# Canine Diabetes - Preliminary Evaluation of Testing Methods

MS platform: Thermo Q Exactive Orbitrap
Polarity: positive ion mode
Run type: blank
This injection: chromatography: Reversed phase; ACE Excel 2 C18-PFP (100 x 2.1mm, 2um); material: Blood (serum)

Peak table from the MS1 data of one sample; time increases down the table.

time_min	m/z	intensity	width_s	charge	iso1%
1.33	111.0391	2.5e5	42	-	-
1.33	102.5354	1.5e5	34	-	-
1.40	142.9616	1.2e5	6	-	-
1.45	124.0967	1.3e5	3	-	-
1.45	107.0702	1.1e5	3	-	-
1.48	142.9616	1.2e5	2	-	-
1.53	130.0976	1.0e5	3	-	-
1.54	157.9736	2.4e5	303	-	-
1.55	142.9616	1.2e5	3	-	-
1.57	146.0921	9.7e4	3	-	-
1.58	142.9613	1.2e5	3	-	-
1.62	142.9615	1.3e5	2	-	-
1.63	106.0413	1.5e5	3	-	-
1.63	175.0274	1.1e5	3	-	-
1.63	103.5385	9.3e4	3	-	-
1.63	115.0465	1.9e5	3	-	-
1.63	129.0547	4.0e5	4	1	8
1.64	115.0390	5.1e5	4	1	6
1.64	197.0117	1.3e5	3	-	-
1.65	113.0596	6.5e5	8	1	6
1.68	125.0320	2.7e5	3	-	-
1.68	103.0501	2.5e5	159	-	-
1.70	142.9617	1.2e5	11	-	-
1.72	89.0710	1.0e5	4	-	-
1.75	115.5204	1.4e5	4	-	-
1.75	156.0419	9.2e4	33	-	-
1.76	155.0312	8.8e4	4	-	-
1.76	134.5337	2.1e5	3	-	-
1.77	152.0314	1.3e5	3	-	-
1.77	90.0197	8.8e4	62	-	-
1.82	169.0467	1.3e5	3	-	-
1.83	142.9615	1.2e5	3	-	-
1.83	110.0601	9.9e4	4	-	-
1.85	150.5192	1.0e5	4	-	-
1.86	139.5173	5.1e5	4	-	-
1.86	435.0477	1.3e5	3	-	-
1.86	270.9835	1.0e5	4	-	-
1.86	237.0000	9.4e4	3	-	-
1.86	145.0225	7.0e5	3	-	-
1.86	283.0061	6.0e5	4	-	-
